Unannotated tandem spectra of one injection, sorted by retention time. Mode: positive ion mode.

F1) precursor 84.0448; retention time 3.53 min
(84.0449 | 999)
(56.0501 | 202)
(67.0548 | 8)

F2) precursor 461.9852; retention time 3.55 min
(264.0208 | 999)
(56.9654 | 930)
(98.9756 | 815)
(188.0050 | 780)
(206.0155 | 376)
(116.9860 | 355)
(246.0103 | 349)
(237.9875 | 260)
(134.9787 | 242)
(230.0153 | 195)
(264.0558 | 163)
(279.9982 | 161)
(261.9872 | 154)
(219.9770 | 145)
(102.9528 | 145)
(152.9892 | 141)
(173.9893 | 124)
(206.0505 | 114)
(282.0311 | 108)
(382.0378 | 107)
(262.0585 | 106)
(88.9372 | 105)
(155.9790 | 104)
(219.9860 | 103)
(237.0276 | 99)
(110.9755 | 83)
(118.9474 | 83)
(84.9601 | 81)
(164.9889 | 79)
(83.9761 | 78)
(137.9683 | 78)
(382.0562 | 77)
(120.9631 | 74)
(121.0076 | 69)
(128.9858 | 68)
(97.9678 | 63)

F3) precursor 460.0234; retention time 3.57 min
(262.0587 | 999)
(204.0534 | 589)
(218.0275 | 369)
(186.0429 | 289)
(119.0190 | 191)
(236.0255 | 188)
(140.0554 | 184)
(158.0660 | 148)
(380.0824 | 143)
(217.0374 | 141)
(244.0482 | 134)
(131.0187 | 127)
(101.0085 | 112)
(278.0359 | 102)
(220.0486 | 98)
(364.0901 | 88)
(256.0478 | 77)
(346.0796 | 73)
(362.0569 | 69)
(142.0712 | 65)
(153.0269 | 64)
(228.0538 | 61)
(380.0643 | 55)
(118.0111 | 55)
(156.0504 | 53)
(174.0608 | 51)
(160.0814 | 49)
(280.9990 | 48)
(120.9803 | 48)
(113.0085 | 46)
(162.9905 | 45)
(168.0450 | 43)
(221.0497 | 41)

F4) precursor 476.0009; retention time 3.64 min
(278.0363 | 999)
(98.9756 | 724)
(56.9654 | 704)
(260.0258 | 570)
(202.0205 | 451)
(116.9860 | 342)
(185.9893 | 239)
(244.0311 | 182)
(252.0030 | 149)
(396.0542 | 146)
(234.0016 | 124)
(220.0311 | 124)
(88.9372 | 117)
(203.9998 | 101)
(97.9678 | 99)
(134.9964 | 87)
(118.9475 | 83)
(233.9926 | 79)
(84.9601 | 75)
(294.0129 | 72)
(115.9782 | 64)
(276.0029 | 62)
(236.0262 | 59)
(194.0157 | 59)
(128.9859 | 54)
(132.9630 | 53)
(167.9788 | 52)
(201.0128 | 52)
(190.0204 | 47)
(176.0050 | 46)
(233.0149 | 41)

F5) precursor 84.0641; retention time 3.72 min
(56.0501 | 999)

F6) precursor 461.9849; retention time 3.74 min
(264.0208 | 999)
(188.0049 | 844)
(98.9756 | 843)
(56.9654 | 812)
(246.0101 | 424)
(116.9859 | 366)
(206.0156 | 353)
(134.9786 | 282)
(237.9874 | 268)
(279.9979 | 236)
(264.0556 | 219)
(230.0152 | 212)
(261.9872 | 169)
(152.9892 | 160)
(173.9896 | 159)
(219.9859 | 149)
(155.9789 | 147)
(88.9372 | 142)
(219.0174 | 134)
(262.0592 | 131)
(382.0563 | 108)
(97.9677 | 104)
(219.9770 | 102)
(102.9527 | 102)
(382.0374 | 99)
(134.9965 | 87)
(161.9894 | 86)
(206.0506 | 85)
(180.0000 | 83)
(204.0536 | 80)
(118.9473 | 78)
(186.9970 | 76)
(238.0141 | 75)
(282.0314 | 72)
(157.9942 | 72)
(110.9756 | 72)

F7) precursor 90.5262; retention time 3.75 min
(56.9654 | 999)
(79.0184 | 116)

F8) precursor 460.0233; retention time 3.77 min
(262.0588 | 999)
(204.0536 | 603)
(218.0275 | 373)
(186.0430 | 293)
(380.0809 | 238)
(140.0554 | 159)
(119.0191 | 158)
(131.0186 | 142)
(236.0252 | 141)
(244.0480 | 122)
(217.0376 | 104)
(364.0900 | 92)
(220.0483 | 91)
(278.0358 | 89)
(362.0564 | 87)
(260.0253 | 77)
(346.0794 | 75)
(256.0481 | 75)
(153.0269 | 71)
(113.0085 | 70)
(158.0659 | 68)
(101.0085 | 64)
(142.0712 | 61)
(162.9906 | 56)
(168.0450 | 51)
(135.0163 | 49)
(100.0007 | 48)
(157.0041 | 44)
(118.0110 | 43)
(280.9988 | 41)
(77.0089 | 41)
(156.0502 | 40)

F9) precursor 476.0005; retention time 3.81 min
(278.0363 | 999)
(56.9654 | 807)
(98.9756 | 759)
(260.0258 | 612)
(202.0205 | 458)
(116.9860 | 324)
(185.9893 | 247)
(244.0309 | 189)
(88.9372 | 156)
(220.0310 | 152)
(252.0031 | 147)
(234.0014 | 117)
(396.0543 | 109)
(97.9678 | 106)
(294.0135 | 104)
(203.9998 | 101)
(134.9962 | 97)
(118.9475 | 94)
(233.9923 | 79)
(84.9601 | 78)
(115.9781 | 71)
(194.0155 | 70)
(276.0027 | 66)
(102.9527 | 57)
(167.9789 | 57)
(236.0258 | 56)
(128.9859 | 49)
(201.0127 | 47)
(190.0205 | 45)
(296.0470 | 45)
(110.9755 | 43)
(168.0329 | 42)

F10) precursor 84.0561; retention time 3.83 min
(84.0560 | 999)
(56.0501 | 146)
(67.0547 | 9)

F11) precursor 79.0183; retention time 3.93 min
(56.9654 | 999)
(67.5104 | 321)
(79.0217 | 125)
(58.5052 | 119)
(63.9983 | 97)
(76.5156 | 46)

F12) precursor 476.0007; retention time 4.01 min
(278.0363 | 999)
(56.9654 | 716)
(98.9756 | 704)
(260.0258 | 596)
(202.0204 | 495)
(116.9860 | 352)
(185.9893 | 238)
(244.0310 | 193)
(88.9372 | 145)
(220.0309 | 139)
(252.0028 | 138)
(97.9678 | 119)
(134.9963 | 105)
(118.9475 | 103)
(203.9996 | 102)
(396.0544 | 95)
(294.0133 | 92)
(234.0014 | 90)
(276.0029 | 85)
(233.9924 | 84)
(115.9781 | 75)
(194.0156 | 73)
(84.9600 | 71)
(296.0469 | 60)
(214.0204 | 53)
(190.0206 | 51)
(167.9787 | 51)
(109.9914 | 45)
(128.9858 | 45)
(102.9527 | 44)
(201.0126 | 42)
(132.9629 | 40)

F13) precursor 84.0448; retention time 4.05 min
(84.0448 | 999)
(56.0500 | 199)

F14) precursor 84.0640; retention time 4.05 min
(56.0501 | 999)
(67.0547 | 54)

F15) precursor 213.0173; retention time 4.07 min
(84.9601 | 999)
(174.9845 | 155)
(143.9965 | 117)
(102.9703 | 112)
(168.9741 | 88)
(184.9688 | 88)
(56.9654 | 84)
(88.0760 | 82)
(125.9862 | 63)
(158.9897 | 61)
(93.0370 | 51)
(55.0548 | 46)
(156.9741 | 46)
(69.0702 | 45)

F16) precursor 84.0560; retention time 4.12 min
(84.0560 | 999)
(56.0500 | 145)
(58.9891 | 7)
(63.9896 | 6)

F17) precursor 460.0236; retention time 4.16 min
(218.0275 | 999)
(262.0587 | 609)
(380.0802 | 585)
(204.0535 | 371)
(186.0430 | 216)
(168.0450 | 114)
(140.0554 | 108)
(236.0254 | 100)
(184.0399 | 92)
(244.0483 | 91)
(101.0086 | 87)
(217.0375 | 82)
(119.0189 | 81)
(131.0187 | 80)
(200.0169 | 76)
(158.0658 | 71)
(220.0483 | 69)
(364.0894 | 66)
(346.0792 | 55)
(113.0084 | 50)
(156.0502 | 50)
(142.0712 | 46)
(260.0254 | 45)
(153.0266 | 44)
(278.0361 | 41)
(362.0570 | 41)

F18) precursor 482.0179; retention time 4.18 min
(142.9383 | 999)
(240.0097 | 370)
(199.0375 | 246)
(104.9924 | 217)
(55.0548 | 213)
(382.0563 | 186)
(241.0111 | 174)
(144.9908 | 110)
(71.9907 | 85)
(181.0269 | 74)
(165.0131 | 73)
(337.9768 | 67)
(200.0169 | 64)
(114.0373 | 62)
(319.9664 | 60)
(119.0526 | 53)
(120.9694 | 49)
(194.0224 | 47)
(273.0011 | 46)
(208.0381 | 46)
(282.9880 | 45)
(482.0188 | 43)

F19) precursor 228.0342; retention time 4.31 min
(187.0084 | 999)
(105.0035 | 792)
(205.0189 | 584)
(86.9931 | 408)
(68.9827 | 190)
(131.0188 | 167)
(97.0078 | 160)
(223.0025 | 155)
(159.0135 | 155)
(123.0137 | 136)
(204.9919 | 108)
(176.9970 | 106)
(117.0033 | 104)
(177.0242 | 87)
(163.9399 | 79)
(195.0076 | 76)
(133.0074 | 70)
(55.9350 | 60)
(149.0021 | 57)
(78.9974 | 51)
(98.9930 | 41)

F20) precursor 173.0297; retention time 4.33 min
(122.0193 | 999)
(150.0140 | 880)
(99.0035 | 529)
(132.0034 | 176)
(97.0079 | 144)
(90.9035 | 101)
(78.9975 | 87)
(86.0968 | 84)
(80.9931 | 68)
(60.9870 | 66)
(98.9756 | 60)
(56.9655 | 52)
(149.9401 | 49)
(116.9860 | 41)

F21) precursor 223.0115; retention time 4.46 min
(176.9803 | 999)
(199.9962 | 328)
(194.9909 | 159)
(174.9847 | 99)
(158.9696 | 78)
(149.0232 | 55)
(56.9654 | 46)
(132.0442 | 46)

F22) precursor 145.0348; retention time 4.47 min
(122.0193 | 999)
(97.0079 | 267)
(78.9975 | 190)
(60.9870 | 138)
(93.0369 | 75)
(75.0265 | 48)
(62.9296 | 43)
(121.9661 | 42)

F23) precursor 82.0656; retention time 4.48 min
(53.0028 | 999)
(71.0296 | 630)
(53.9980 | 159)
(62.0244 | 131)
(82.0656 | 101)
(67.9898 | 90)
(54.0106 | 51)
(78.0091 | 46)
(55.0548 | 44)

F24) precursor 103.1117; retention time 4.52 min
(60.0450 | 999)
(100.0246 | 888)
(80.0348 | 579)
(71.0296 | 410)
(61.0402 | 286)
(82.0142 | 247)
(61.0112 | 185)
(58.9614 | 161)
(56.9654 | 115)
(53.0028 | 104)
(54.0061 | 88)
(101.0253 | 56)
(85.0844 | 52)
(79.0183 | 44)
(84.9602 | 40)

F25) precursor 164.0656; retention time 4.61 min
(122.0192 | 999)
(97.0079 | 140)
(100.0246 | 135)
(78.9975 | 97)
(60.9870 | 85)
(143.0187 | 58)
(119.0190 | 55)
(161.0292 | 48)
(118.0349 | 47)
(146.0598 | 46)
(155.0186 | 42)

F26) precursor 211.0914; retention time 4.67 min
(99.0035 | 999)
(126.9981 | 285)
(105.0035 | 250)
(128.0191 | 203)
(97.0078 | 198)
(147.0630 | 195)
(165.0735 | 152)
(86.9931 | 142)
(147.0500 | 103)
(78.9975 | 94)
(100.0245 | 88)
(84.9601 | 87)
(80.9931 | 74)
(68.9826 | 62)
(60.9870 | 60)
(146.0296 | 49)
(56.9654 | 44)
(92.0577 | 43)

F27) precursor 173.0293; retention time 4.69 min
(122.0192 | 999)
(150.0139 | 852)
(99.0035 | 525)
(90.9035 | 219)
(132.0034 | 167)
(149.9402 | 151)
(97.0078 | 143)
(78.9975 | 105)
(127.1041 | 93)
(131.9741 | 83)
(56.9654 | 72)
(131.9296 | 67)
(80.9931 | 61)
(60.9870 | 59)
(98.9756 | 58)
(72.9376 | 46)
(126.1008 | 41)
(104.0089 | 40)

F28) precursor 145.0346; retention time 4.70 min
(122.0192 | 999)
(97.0079 | 335)
(78.9975 | 165)
(93.0369 | 116)
(60.9870 | 103)
(121.9661 | 71)
(62.9296 | 60)
(75.0265 | 54)

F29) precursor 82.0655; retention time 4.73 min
(53.0028 | 999)
(67.9898 | 224)
(71.0296 | 173)
(53.9981 | 112)
(62.0243 | 60)
(82.0655 | 51)
(56.0473 | 49)
(70.9974 | 46)

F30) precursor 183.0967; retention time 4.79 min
(113.9638 | 999)
(56.9428 | 579)
(72.9376 | 353)
(131.9741 | 249)
(141.9583 | 186)
(99.0035 | 157)
(159.9689 | 141)
(90.9480 | 98)
(97.9690 | 53)

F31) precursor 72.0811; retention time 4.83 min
(72.0813 | 999)
(55.0548 | 465)
(57.0579 | 175)

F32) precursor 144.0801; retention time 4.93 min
(84.9601 | 999)
(102.9704 | 131)
(56.9654 | 125)
(98.0603 | 60)
(144.0805 | 59)
(60.0563 | 51)
(98.0967 | 48)
(70.0657 | 45)

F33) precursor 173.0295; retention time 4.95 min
(122.0193 | 999)
(150.0140 | 859)
(99.0035 | 488)
(132.0034 | 157)
(97.0078 | 141)
(90.9035 | 118)
(127.1042 | 102)
(78.9975 | 81)
(80.9931 | 68)
(60.9870 | 64)
(149.9401 | 54)
(126.1007 | 53)
(131.9741 | 43)

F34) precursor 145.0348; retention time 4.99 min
(122.0192 | 999)
(97.0079 | 216)
(78.9975 | 209)
(60.9870 | 164)
(62.9296 | 78)
(121.9661 | 77)
(93.0370 | 54)
(75.0265 | 43)

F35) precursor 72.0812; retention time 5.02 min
(72.0813 | 999)
(55.0548 | 498)
(57.0579 | 189)

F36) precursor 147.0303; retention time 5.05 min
(124.0149 | 999)
(97.0079 | 216)
(142.0252 | 117)
(78.9975 | 116)
(64.9278 | 116)
(56.0581 | 105)
(60.9870 | 104)
(123.9643 | 100)
(55.0548 | 93)
(122.0192 | 62)
(147.0306 | 60)
(61.0112 | 52)
(65.0062 | 52)
(83.0688 | 47)

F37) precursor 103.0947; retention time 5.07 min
(100.0246 | 999)
(80.0348 | 633)
(60.0450 | 584)
(82.0143 | 390)
(71.0296 | 332)
(61.0402 | 199)
(58.9614 | 141)
(56.9654 | 80)
(101.0254 | 57)

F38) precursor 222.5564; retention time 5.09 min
(176.9802 | 999)
(199.9961 | 381)
(194.9909 | 209)
(98.9756 | 148)
(56.9653 | 119)
(204.0652 | 112)
(162.0546 | 96)
(116.9859 | 96)
(158.9697 | 96)
(134.0599 | 87)
(174.9845 | 81)
(117.0574 | 59)
(144.0442 | 45)
(118.0652 | 41)
(130.0651 | 40)

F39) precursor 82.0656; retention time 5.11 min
(53.0028 | 999)
(71.0295 | 663)
(62.0244 | 275)
(82.0655 | 205)
(53.9981 | 95)

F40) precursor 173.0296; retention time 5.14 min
(122.0192 | 999)
(150.0139 | 894)
(99.0035 | 480)
(132.0034 | 200)
(97.0079 | 110)
(78.9975 | 96)
(80.9931 | 89)
(60.9870 | 84)
(90.9035 | 77)
(104.0088 | 55)
(149.9401 | 43)

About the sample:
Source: Arabidopsis thaliana
Acquired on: Q Exactive
Treatment: wounding
Genotype: wild type (Col)
Material: leaves
Extract: methanol-water (1:1)
Setting: far-red enriched light
Method: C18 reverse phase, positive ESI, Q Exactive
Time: 1 h after wounding
Dataset: Athaliana WT mutant 0-6h positive mode
Repository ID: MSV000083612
